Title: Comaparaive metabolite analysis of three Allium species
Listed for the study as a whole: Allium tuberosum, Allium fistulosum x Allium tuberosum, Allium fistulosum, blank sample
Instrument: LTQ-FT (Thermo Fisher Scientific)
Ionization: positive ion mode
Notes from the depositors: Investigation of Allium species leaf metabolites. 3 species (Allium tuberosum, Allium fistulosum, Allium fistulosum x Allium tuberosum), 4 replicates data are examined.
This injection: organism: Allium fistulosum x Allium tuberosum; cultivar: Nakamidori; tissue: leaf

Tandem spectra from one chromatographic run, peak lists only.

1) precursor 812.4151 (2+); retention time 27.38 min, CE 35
666.409|0.036
667.045|0.087
680.041|0.082
680.683|0.411
681.432|0.158
722.791|0.052
723.604|0.156
729.011|0.045
736.767|0.338
737.520|1.000
788.945|0.253
794.206|0.112
802.343|0.053
803.056|0.092
995.567|0.039
1065.494|0.033
1066.596|0.048
1067.510|0.045
1164.564|0.043
1165.761|0.093
1166.600|0.145
1223.684|0.055

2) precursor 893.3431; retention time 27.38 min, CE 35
448.284|0.021
460.143|0.019
476.226|0.012
490.201|0.040
492.152|0.016
506.288|0.018
547.090|0.016
573.078|0.015
595.362|0.025
607.057|0.012
613.299|0.662
645.187|0.100
698.301|0.017
738.084|0.029
770.127|0.146
775.259|0.025
807.221|0.024
817.200|0.035
843.214|0.014
861.241|1.000
875.138|0.011

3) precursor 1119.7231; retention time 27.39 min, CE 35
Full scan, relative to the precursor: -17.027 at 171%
486.200|0.970
639.339|0.267
682.276|1.000
734.067|0.362
758.416|0.740
781.009|0.537
795.830|0.856
796.796|0.591
812.270|0.555
907.180|0.676
926.399|0.564
938.296|0.218
939.408|0.438
940.332|0.597
950.700|0.896
998.467|0.173
1065.123|0.333
1075.008|0.967
1089.548|0.795
1100.156|0.380

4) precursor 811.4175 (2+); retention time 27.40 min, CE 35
666.117|0.204
667.019|0.051
679.810|0.464
680.511|0.542
722.625|0.182
723.579|0.058
728.094|0.080
736.375|1.000
737.127|0.873
788.184|0.260
789.043|0.070
793.302|0.126
794.134|0.066
801.793|0.139
994.443|0.067
1065.528|0.117
1066.537|0.068
1164.547|0.257
1165.502|0.146
1166.552|0.049
1221.530|0.118
1222.614|0.079

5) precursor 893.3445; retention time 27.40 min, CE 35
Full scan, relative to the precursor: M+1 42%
299.182|0.015
448.269|0.023
460.151|0.017
476.876|0.012
490.360|0.037
492.252|0.020
506.208|0.019
573.184|0.010
595.140|0.010
613.185|0.680
645.247|0.064
738.174|0.058
770.200|0.138
775.280|0.018
807.246|0.015
817.217|0.037
843.364|0.022
861.204|1.000
875.350|0.011

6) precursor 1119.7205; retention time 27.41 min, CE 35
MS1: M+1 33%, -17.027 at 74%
485.866|0.190
540.317|0.461
554.501|0.109
605.893|0.167
648.797|0.180
715.345|0.081
751.090|0.142
763.817|0.164
788.077|0.118
825.252|0.077
831.463|0.267
838.621|0.343
925.687|0.199
981.168|0.356
995.655|0.143
1004.996|0.108
1053.778|0.348
1059.178|0.138
1076.284|0.941
1097.520|0.085
1100.983|1.000
1103.374|0.859

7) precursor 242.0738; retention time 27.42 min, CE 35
116.103|0.110
119.917|0.078
130.144|0.302
162.061|0.117
169.067|0.315
171.955|0.192
183.172|0.051
196.101|0.230
197.061|0.076
199.178|0.197
201.046|0.528
204.043|0.612
206.003|0.161
212.153|0.277
213.115|0.198
213.952|0.349
218.211|0.107
219.056|0.216
221.029|0.062
221.828|0.077
224.102|1.000
234.031|0.206

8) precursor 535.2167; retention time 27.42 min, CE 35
279.117|0.012
295.021|0.020
312.812|0.012
368.813|0.023
428.125|0.015
441.862|0.021
442.921|0.156
451.863|0.012
462.211|0.013
467.864|0.011
475.008|0.040
487.338|0.021
487.959|0.167
489.324|0.018
491.272|0.024
501.954|0.153
502.945|0.062
504.039|0.180
516.987|1.000
518.092|0.022
518.952|0.446
525.418|0.013

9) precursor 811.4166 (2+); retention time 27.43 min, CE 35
456.211|0.031
666.056|0.108
667.019|0.034
680.112|0.451
680.994|0.116
722.298|0.044
723.024|0.085
727.706|0.041
736.591|1.000
737.497|0.215
788.140|0.183
789.116|0.040
793.255|0.056
794.116|0.039
801.702|0.051
1065.450|0.065
1066.515|0.043
1164.526|0.165
1165.539|0.107
1166.638|0.038
1221.559|0.071
1222.497|0.052

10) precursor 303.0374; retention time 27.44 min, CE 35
137.092|0.058
148.972|0.024
162.967|0.034
185.042|0.158
187.081|0.169
189.084|0.027
209.093|0.027
210.786|0.058
212.821|0.142
236.853|0.026
243.240|0.048
245.073|1.000
247.065|0.052
256.124|0.076
257.231|0.067
259.173|0.065
260.019|0.024
263.112|0.061
274.226|0.055
275.283|0.106
285.120|0.378
286.253|0.036

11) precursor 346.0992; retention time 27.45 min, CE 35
151.146|0.038
215.167|0.031
225.231|0.049
227.134|0.057
229.824|0.027
240.204|0.114
257.187|0.031
278.183|0.044
279.245|0.038
300.259|0.089
300.991|0.191
304.132|0.111
309.201|0.036
317.709|0.091
320.949|0.026
325.205|0.037
327.058|0.140
328.285|1.000
329.921|0.058
332.159|0.030
332.950|0.032
336.821|0.090

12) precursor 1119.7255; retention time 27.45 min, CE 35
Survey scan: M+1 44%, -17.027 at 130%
359.194|0.324
406.767|0.548
455.309|0.387
563.722|0.996
728.858|0.146
796.322|0.383
915.313|0.760
917.280|0.903
927.696|0.259
957.370|0.485
968.430|0.226
1041.481|0.293
1073.201|0.372
1075.423|0.323
1087.399|0.347
1101.395|1.000

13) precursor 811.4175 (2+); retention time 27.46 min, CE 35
666.124|0.169
666.937|0.060
679.794|0.348
680.424|0.420
681.066|0.146
722.712|0.226
723.744|0.054
736.371|0.800
737.259|1.000
788.119|0.286
788.956|0.079
793.103|0.117
794.122|0.096
801.764|0.066
994.584|0.063
1065.452|0.119
1066.502|0.067
1164.621|0.204
1165.659|0.122
1166.707|0.067
1221.577|0.108
1222.630|0.049

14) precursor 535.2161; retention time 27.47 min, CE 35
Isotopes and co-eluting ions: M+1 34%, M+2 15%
295.053|0.014
296.988|0.012
350.118|0.010
351.034|0.012
353.077|0.012
368.078|0.021
373.170|0.011
391.146|0.014
401.726|0.014
442.021|0.014
442.982|0.122
449.224|0.013
453.793|0.018
487.929|0.132
491.114|0.017
493.903|0.013
501.930|0.102
502.939|0.065
504.018|0.168
516.970|1.000
518.836|0.448

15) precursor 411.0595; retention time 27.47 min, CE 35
197.145|0.130
215.045|0.248
227.200|0.060
255.026|0.164
286.223|0.136
287.033|0.072
295.149|0.090
313.150|0.065
329.833|0.070
342.360|0.114
347.089|0.066
352.897|0.136
364.723|0.067
366.929|0.471
374.704|0.243
379.141|0.114
380.117|0.088
384.078|0.072
392.128|0.120
393.101|0.390
394.975|1.000
396.010|0.214

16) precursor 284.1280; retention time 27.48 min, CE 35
147.046|1.000

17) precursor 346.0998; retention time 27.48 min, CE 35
178.189|0.025
207.119|0.022
211.198|0.034
225.239|0.029
232.202|0.034
247.029|0.044
273.891|0.024
278.071|0.023
281.059|0.040
299.752|0.132
300.753|0.302
308.983|0.054
317.231|0.041
318.386|0.041
322.836|0.071
325.270|0.041
326.403|0.034
327.206|0.071
328.262|1.000
330.123|0.093
336.755|0.025
340.242|0.028

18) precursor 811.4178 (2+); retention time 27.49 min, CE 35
308.237|0.039
665.801|0.104
666.473|0.111
680.108|0.791
681.040|0.130
722.644|0.188
727.971|0.064
736.306|0.939
736.998|1.000
737.902|0.080
788.133|0.304
789.082|0.047
792.821|0.042
793.642|0.137
801.683|0.118
994.450|0.048
1065.417|0.110
1066.480|0.055
1164.503|0.251
1165.547|0.181
1221.601|0.092
1222.624|0.076

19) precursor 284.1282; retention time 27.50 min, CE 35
147.066|1.000

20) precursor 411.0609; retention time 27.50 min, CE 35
163.018|0.085
197.072|0.129
214.940|0.166
227.133|0.164
255.107|0.277
320.783|0.302
323.053|0.176
343.267|0.091
350.398|0.125
351.157|0.089
353.098|0.170
366.991|0.587
368.313|0.072
369.999|0.075
375.163|0.128
383.003|0.085
385.132|0.070
392.451|0.398
393.268|0.599
395.036|1.000
396.000|0.482
408.136|0.093

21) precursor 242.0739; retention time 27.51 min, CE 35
118.070|0.059
138.127|0.137
139.115|0.086
141.130|0.065
157.135|0.148
169.177|0.085
172.218|0.063
177.183|0.064
186.175|0.328
195.990|0.068
198.066|0.267
199.136|0.190
201.030|0.339
204.206|0.634
205.811|0.336
214.020|0.187
214.991|0.120
215.899|0.089
223.174|0.297
224.080|1.000
232.984|0.080
234.245|0.114

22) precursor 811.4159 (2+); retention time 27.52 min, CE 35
666.068|0.097
680.095|0.443
680.850|0.062
722.644|0.150
723.587|0.036
728.082|0.049
736.579|1.000
737.467|0.192
788.165|0.155
789.093|0.044
793.195|0.069
793.937|0.044
801.315|0.034
802.066|0.047
994.420|0.031
1065.483|0.066
1066.474|0.044
1164.583|0.141
1165.554|0.091
1166.510|0.026
1221.527|0.072
1222.555|0.035

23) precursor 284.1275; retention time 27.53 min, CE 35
119.106|0.011
147.065|1.000
268.124|0.011

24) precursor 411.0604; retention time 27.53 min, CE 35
197.156|0.093
201.081|0.095
255.108|0.156
277.236|0.117
289.101|0.088
295.091|0.104
321.172|0.133
325.147|0.156
330.137|0.185
347.003|0.252
363.218|0.097
364.971|0.282
366.965|1.000
368.245|0.150
379.359|0.242
382.996|0.152
392.467|0.390
393.262|0.421
394.927|0.776
396.027|0.289
397.299|0.085
401.455|0.090

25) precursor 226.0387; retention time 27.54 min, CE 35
180.081|0.012
183.184|0.012
184.982|0.017
208.097|0.056
209.170|0.108
210.069|1.000
211.041|0.013
212.043|0.062

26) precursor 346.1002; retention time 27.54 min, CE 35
163.201|0.035
177.130|0.372
178.105|0.416
179.226|0.091
183.981|0.036
190.031|0.030
208.073|0.059
225.205|0.045
227.160|0.030
231.867|0.056
246.213|0.033
254.145|0.028
276.060|0.070
277.969|0.063
302.149|0.064
308.720|0.095
315.189|0.051
327.080|0.161
328.293|1.000
329.164|0.046
330.979|0.120
336.769|0.073

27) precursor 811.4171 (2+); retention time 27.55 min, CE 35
665.835|0.064
666.645|0.070
680.093|0.513
681.051|0.066
722.371|0.069
723.128|0.071
727.716|0.034
736.599|1.000
737.560|0.158
788.186|0.204
789.058|0.046
792.830|0.033
793.600|0.062
801.728|0.069
994.488|0.048
1065.434|0.077
1066.518|0.047
1164.501|0.135
1165.547|0.100
1166.602|0.033
1221.614|0.067
1222.612|0.047

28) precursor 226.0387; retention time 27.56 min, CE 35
185.085|0.022
208.049|0.048
209.000|0.108
210.016|1.000
211.115|0.013
211.999|0.063

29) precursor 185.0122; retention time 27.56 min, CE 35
71.091|0.039
94.988|0.022
99.077|0.021
111.002|0.168
112.907|0.102
121.057|0.045
123.067|0.068
128.881|0.023
137.981|0.046
139.162|0.038
139.996|0.022
140.974|0.567
142.041|0.033
144.025|1.000
149.064|0.073
154.166|0.028
157.100|0.060
161.916|0.052
164.128|0.130
167.102|0.128
172.934|0.057
177.008|0.061

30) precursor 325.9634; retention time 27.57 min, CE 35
121.112|0.018
212.011|0.021
213.179|0.036
251.283|0.019
254.145|0.016
255.977|0.023
268.122|0.234
269.120|1.000
270.239|0.092
279.182|0.091
280.018|0.112
281.966|0.184
285.209|0.018
293.104|0.016
296.825|0.020
297.800|0.019
307.175|0.115
308.086|0.050
309.094|0.025
310.171|0.022
311.124|0.018
316.732|0.030

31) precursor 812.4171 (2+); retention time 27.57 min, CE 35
666.383|0.056
667.190|0.131
680.196|0.219
681.034|0.452
682.024|0.049
722.688|0.054
723.586|0.170
728.553|0.080
736.907|0.514
737.645|1.000
789.046|0.260
794.148|0.115
794.996|0.033
802.646|0.105
1066.508|0.055
1067.443|0.054
1164.440|0.059
1165.510|0.104
1166.493|0.146
1167.598|0.052
1222.487|0.041
1223.505|0.065

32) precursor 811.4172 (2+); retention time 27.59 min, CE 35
666.079|0.125
680.091|0.461
681.057|0.066
722.348|0.064
723.070|0.071
727.729|0.046
736.572|1.000
737.508|0.202
788.141|0.157
788.985|0.059
793.178|0.070
794.044|0.040
801.700|0.059
994.469|0.038
995.471|0.024
1065.443|0.063
1066.490|0.049
1164.556|0.162
1165.582|0.083
1166.698|0.029
1221.541|0.063
1222.532|0.051

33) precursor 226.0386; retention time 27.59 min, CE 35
184.992|0.022
208.153|0.033
209.204|0.118
210.076|1.000
211.158|0.013
212.086|0.071

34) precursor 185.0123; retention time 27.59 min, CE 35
71.073|0.031
95.099|0.030
111.011|0.154
112.948|0.061
121.087|0.050
123.069|0.048
129.105|0.011
138.024|0.028
139.180|0.047
140.966|0.531
143.944|1.000
149.018|0.047
153.191|0.018
157.152|0.074
161.813|0.045
164.162|0.070
167.167|0.127
176.969|0.090

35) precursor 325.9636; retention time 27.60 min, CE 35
121.092|0.033
211.979|0.011
213.268|0.025
234.051|0.016
251.203|0.012
268.132|0.272
269.161|1.000
270.177|0.075
279.106|0.073
280.034|0.073
282.075|0.119
283.082|0.019
284.059|0.012
284.862|0.040
297.904|0.020
307.115|0.090
308.317|0.040
309.789|0.083
320.225|0.010

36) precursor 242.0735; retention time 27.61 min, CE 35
76.982|0.042
102.109|0.077
125.017|0.084
128.024|0.056
157.183|0.161
168.030|0.081
172.027|0.088
176.045|0.102
177.216|0.134
184.186|0.259
197.151|0.038
199.253|0.102
201.025|1.000
203.944|0.141
205.861|0.323
208.989|0.049
210.252|0.071
211.785|0.205
213.988|0.153
225.127|0.053
226.903|0.104
229.115|0.471

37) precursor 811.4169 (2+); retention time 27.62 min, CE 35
666.148|0.185
666.922|0.044
680.133|0.743
681.118|0.112
722.637|0.189
727.818|0.081
736.400|1.000
737.192|0.940
788.159|0.362
789.016|0.066
793.211|0.151
794.276|0.076
801.675|0.089
802.600|0.040
994.419|0.063
1065.500|0.111
1066.571|0.061
1164.531|0.243
1165.539|0.144
1166.575|0.056
1221.608|0.107
1222.536|0.068

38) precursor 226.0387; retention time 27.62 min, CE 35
185.116|0.016
208.115|0.035
209.056|0.109
210.015|1.000
211.053|0.015
212.023|0.051

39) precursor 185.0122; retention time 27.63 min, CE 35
75.024|0.014
95.064|0.050
99.110|0.024
111.007|0.267
113.069|0.074
115.069|0.014
121.133|0.095
123.012|0.070
128.059|0.015
129.090|0.018
138.036|0.034
139.002|0.044
139.995|0.051
140.983|0.639
143.167|0.190
143.933|1.000
153.110|0.014
156.084|0.070
157.162|0.074
161.860|0.032
167.060|0.167
177.002|0.114

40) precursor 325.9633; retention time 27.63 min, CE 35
121.096|0.026
127.968|0.014
213.074|0.018
233.866|0.019
252.033|0.018
268.086|0.364
269.147|1.000
270.226|0.094
279.126|0.070
280.101|0.095
280.924|0.018
282.006|0.189
284.023|0.023
285.042|0.114
296.153|0.016
298.229|0.024
307.187|0.103
308.246|0.057
309.196|0.031
310.285|0.033
317.073|0.041
318.281|0.017

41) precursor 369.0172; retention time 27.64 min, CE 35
111.148|0.133
182.178|0.031
184.933|0.184
199.103|0.064
255.239|0.029
275.271|0.034
279.059|0.078
306.856|0.031
309.138|0.051
322.859|0.055
324.871|0.344
327.274|0.287
328.242|0.079
336.366|0.050
337.223|0.080
338.950|0.053
340.994|0.069
350.387|0.095
351.281|0.397
353.017|1.000
354.013|0.102
354.977|0.056

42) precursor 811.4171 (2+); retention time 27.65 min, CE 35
665.774|0.109
666.543|0.129
680.086|0.780
681.089|0.151
722.393|0.118
723.219|0.119
727.653|0.079
736.306|0.795
737.022|1.000
737.985|0.054
788.076|0.314
789.138|0.088
793.252|0.145
801.776|0.108
994.483|0.052
1065.454|0.131
1066.462|0.074
1164.530|0.271
1165.570|0.172
1166.504|0.048
1221.565|0.102
1222.591|0.077

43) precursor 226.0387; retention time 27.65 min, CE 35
179.955|0.014
185.044|0.023
209.262|0.132
210.039|1.000
211.184|0.016
212.088|0.057

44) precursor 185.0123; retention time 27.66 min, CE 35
95.068|0.044
111.055|0.177
113.008|0.058
121.149|0.042
122.999|0.080
125.109|0.011
128.129|0.011
129.061|0.015
138.112|0.053
139.075|0.035
140.988|0.563
142.056|0.012
143.141|0.083
144.019|1.000
149.134|0.034
156.152|0.067
157.169|0.051
161.897|0.039
163.936|0.097
167.131|0.105
172.833|0.015
177.053|0.131

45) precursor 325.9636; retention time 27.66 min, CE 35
121.092|0.031
213.247|0.026
234.043|0.021
243.261|0.011
268.130|0.270
269.107|1.000
270.120|0.063
278.967|0.054
280.017|0.110
282.062|0.142
283.125|0.016
284.845|0.032
298.132|0.012
307.125|0.086
308.120|0.047
309.315|0.025
310.103|0.066
316.323|0.024
317.076|0.017
317.767|0.022

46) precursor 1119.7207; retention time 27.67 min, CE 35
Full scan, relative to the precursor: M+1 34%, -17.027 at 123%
382.264|0.090
648.121|0.552
659.434|0.384
680.120|0.152
714.667|0.124
785.439|0.459
789.495|0.179
849.766|0.356
874.624|0.081
895.582|0.583
926.139|0.157
938.158|0.258
967.998|0.112
977.340|0.126
1039.284|0.699
1068.807|0.352
1083.193|0.050
1087.460|0.192
1088.641|0.051
1089.332|0.130
1090.674|1.000
1102.603|0.585

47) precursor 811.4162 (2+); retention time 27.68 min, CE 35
665.994|0.143
671.570|0.037
680.092|0.492
681.068|0.115
722.308|0.064
723.072|0.094
727.889|0.057
736.606|1.000
737.499|0.176
788.136|0.175
789.071|0.038
793.260|0.083
794.094|0.035
801.680|0.062
994.494|0.036
1065.483|0.070
1066.538|0.046
1164.573|0.188
1165.510|0.108
1166.548|0.040
1221.527|0.061
1222.618|0.060

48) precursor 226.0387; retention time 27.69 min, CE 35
184.923|0.023
208.070|0.050
209.195|0.116
210.054|1.000
211.117|0.014
212.124|0.078

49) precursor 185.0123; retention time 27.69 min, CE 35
71.010|0.039
85.029|0.016
94.997|0.061
111.033|0.101
112.966|0.073
123.003|0.067
135.852|0.013
139.172|0.013
140.149|0.028
140.994|0.541
141.972|0.018
143.915|1.000
149.118|0.018
156.133|0.033
157.089|0.106
161.911|0.034
164.100|0.074
164.840|0.012
166.195|0.026
167.184|0.099
173.891|0.018
176.917|0.101

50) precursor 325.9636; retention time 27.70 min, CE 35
121.077|0.017
128.123|0.012
213.249|0.032
268.145|0.250
269.138|1.000
270.205|0.065
279.147|0.077
280.011|0.111
282.006|0.156
283.133|0.019
284.695|0.043
297.052|0.012
298.198|0.011
307.152|0.091
307.862|0.021
309.983|0.058
311.043|0.016
316.954|0.051

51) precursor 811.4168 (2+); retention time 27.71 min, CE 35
666.071|0.140
666.962|0.034
679.889|0.327
680.551|0.276
722.377|0.078
722.989|0.076
728.041|0.054
736.586|1.000
737.533|0.201
787.802|0.080
788.593|0.150
793.245|0.098
794.101|0.032
801.667|0.061
994.512|0.042
1065.439|0.062
1066.467|0.051
1164.499|0.161
1165.516|0.100
1166.520|0.030
1221.546|0.065
1222.631|0.043

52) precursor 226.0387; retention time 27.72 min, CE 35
180.103|0.016
184.924|0.025
208.125|0.060
209.153|0.113
210.013|1.000
211.207|0.023
212.102|0.056

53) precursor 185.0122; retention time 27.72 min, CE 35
71.056|0.072
73.061|0.026
75.085|0.014
95.049|0.025
97.114|0.018
111.051|0.025
112.969|0.072
121.160|0.018
123.044|0.088
140.999|0.590
142.071|0.031
143.089|0.101
143.976|1.000
149.076|0.045
156.189|0.075
157.175|0.072
164.184|0.163
165.019|0.013
166.932|0.114
168.187|0.011
172.798|0.046
176.923|0.096

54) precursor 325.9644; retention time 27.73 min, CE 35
121.120|0.013
161.002|0.013
212.123|0.025
213.039|0.023
264.247|0.020
265.095|0.019
268.199|0.321
269.152|1.000
270.177|0.090
279.063|0.060
279.977|0.118
281.230|0.024
282.025|0.224
282.950|0.032
284.079|0.018
285.066|0.030
297.337|0.016
307.211|0.089
308.191|0.070
309.167|0.016
310.003|0.075
316.918|0.012

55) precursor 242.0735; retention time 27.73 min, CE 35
98.053|0.047
116.034|0.049
129.129|0.185
141.153|0.051
144.132|0.054
148.996|0.117
155.130|0.042
166.029|0.089
167.977|0.104
189.060|0.197
196.246|0.111
197.003|0.091
198.131|0.125
199.006|0.133
201.043|0.298
204.039|0.177
206.064|0.224
208.161|0.156
212.199|0.134
214.144|0.211
221.760|0.413
224.260|1.000

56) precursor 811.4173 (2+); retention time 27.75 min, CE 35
308.296|0.048
666.095|0.225
679.752|0.427
680.519|0.515
722.586|0.211
723.485|0.064
728.154|0.071
736.282|0.977
737.014|1.000
788.106|0.366
788.960|0.059
793.296|0.100
794.121|0.080
801.720|0.111
994.478|0.079
1065.550|0.121
1066.538|0.048
1164.509|0.289
1165.520|0.168
1166.649|0.069
1221.578|0.116
1222.615|0.073

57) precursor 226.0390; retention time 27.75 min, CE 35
180.110|0.035
185.097|0.021
208.194|0.093
210.022|1.000
211.069|0.012
212.073|0.069

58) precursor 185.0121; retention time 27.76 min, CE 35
71.073|0.032
75.000|0.027
94.995|0.032
110.996|0.039
113.028|0.094
121.055|0.022
122.984|0.096
124.952|0.019
138.064|0.024
139.180|0.020
141.059|0.603
142.039|0.024
143.090|0.065
143.972|1.000
149.147|0.028
156.102|0.047
157.111|0.080
161.915|0.021
164.154|0.123
167.051|0.112
173.012|0.053
177.139|0.130

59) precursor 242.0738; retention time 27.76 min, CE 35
88.064|0.103
137.105|0.056
140.125|0.039
152.970|0.043
168.062|0.171
169.085|0.073
175.851|0.054
181.165|0.135
184.219|0.081
186.124|0.125
196.242|0.295
197.935|0.101
200.860|0.305
204.033|0.120
205.920|0.248
211.751|0.156
212.940|0.096
213.914|0.149
218.982|0.207
224.164|1.000
225.047|0.051
226.120|0.084

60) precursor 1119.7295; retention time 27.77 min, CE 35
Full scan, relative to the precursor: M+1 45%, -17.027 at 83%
491.901|0.213
513.282|0.953
618.179|0.480
674.349|0.427
860.579|0.320
872.220|0.897
937.803|0.724
939.380|1.000
971.400|0.550
972.077|0.213
1071.229|0.353
1072.982|0.685
1083.610|0.370
1086.158|0.353
1091.750|0.445

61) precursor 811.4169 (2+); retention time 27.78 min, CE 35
665.777|0.099
666.538|0.071
680.047|0.509
680.999|0.109
722.352|0.082
723.037|0.071
727.838|0.042
736.560|1.000
737.514|0.173
788.117|0.194
789.048|0.079
793.147|0.086
794.040|0.030
802.054|0.059
994.371|0.035
1065.491|0.080
1066.567|0.047
1164.572|0.160
1165.577|0.123
1166.594|0.033
1221.616|0.063
1222.589|0.049

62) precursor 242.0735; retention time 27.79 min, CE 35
112.960|0.078
135.161|0.200
141.135|0.091
143.133|0.102
157.167|0.249
166.093|0.421
168.035|0.222
171.148|0.153
196.231|0.255
200.025|0.362
201.139|0.533
204.140|0.892
206.152|0.210
211.158|0.107
214.167|0.324
218.858|0.223
220.255|0.376
221.045|0.172
224.183|1.000
226.251|0.223
230.060|0.278
235.017|0.176

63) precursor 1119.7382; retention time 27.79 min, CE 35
564.519|0.245
567.461|0.146
648.478|0.130
682.540|1.000
763.404|0.757
779.065|0.396
783.541|0.203
919.273|0.527
957.349|0.210
981.519|0.243
987.926|0.172
988.805|0.204
999.369|0.251
1003.343|0.393
1011.548|0.219
1039.479|0.323
1062.750|0.824
1073.500|0.090
1074.827|0.165
1075.571|0.107
1083.047|0.137
1089.522|0.719
